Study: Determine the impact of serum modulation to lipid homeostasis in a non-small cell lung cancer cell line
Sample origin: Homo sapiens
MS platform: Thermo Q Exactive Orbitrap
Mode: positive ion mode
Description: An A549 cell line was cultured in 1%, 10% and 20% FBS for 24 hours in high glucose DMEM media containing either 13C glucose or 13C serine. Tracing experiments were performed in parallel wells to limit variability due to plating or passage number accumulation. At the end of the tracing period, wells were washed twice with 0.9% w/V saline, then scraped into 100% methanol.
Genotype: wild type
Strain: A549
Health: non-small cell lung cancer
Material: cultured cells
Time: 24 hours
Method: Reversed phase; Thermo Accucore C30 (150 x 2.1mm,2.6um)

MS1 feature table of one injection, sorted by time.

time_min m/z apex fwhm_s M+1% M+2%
19.77 694.708 2.0e5 8 59 -
19.77 644.563 1.1e5 9 - -
19.78 549.536 3.0e5 22 41 -
19.78 846.638 2.4e5 15 57 -
19.78 369.352 1.1e5 14 - -
19.78 801.612 1.1e5 5 - -
19.79 480.515 4.7e5 6 30 -
19.79 798.603 3.7e5 6 43 22
19.79 767.620 1.1e5 4 - -
19.80 506.530 5.5e5 5 34 -
19.80 831.659 2.6e5 12 65 80
19.81 805.644 7.0e5 14 44 49
19.81 828.649 3.1e5 12 54 50
19.82 934.291 2.2e5 6 89 65
19.82 1262.391 1.8e5 5 116 -
19.82 765.612 1.6e5 17 - -
19.82 707.569 1.4e5 5 - -
19.82 704.559 1.4e5 6 - -
19.82 757.595 1.1e5 9 - -
19.82 897.697 1.1e5 11 - -
19.82 590.230 1.1e5 22 - -
19.82 475.463 1.1e5 23 - -
19.82 359.029 1.0e5 12 - -
19.83 743.620 3.3e5 8 36 63
19.83 774.539 3.1e5 6 45 -
19.83 715.596 1.1e5 5 - -
19.84 773.653 4.7e5 11 40 -
19.84 895.689 1.3e5 10 - -
19.84 647.670 1.2e5 8 - -
19.85 664.697 3.5e5 8 45 -
19.85 755.566 3.4e5 6 37 28
19.85 834.703 1.1e5 5 - -
19.85 235.119 1.0e5 26 - -
19.86 741.612 2.9e5 7 - -
19.86 742.618 2.8e5 10 - -
19.86 826.676 2.4e5 5 - -
19.86 739.606 2.3e5 7 62 -
19.86 806.606 1.6e5 10 - -
19.87 794.605 4.3e5 19 - -
19.87 1281.331 1.1e5 9 - -
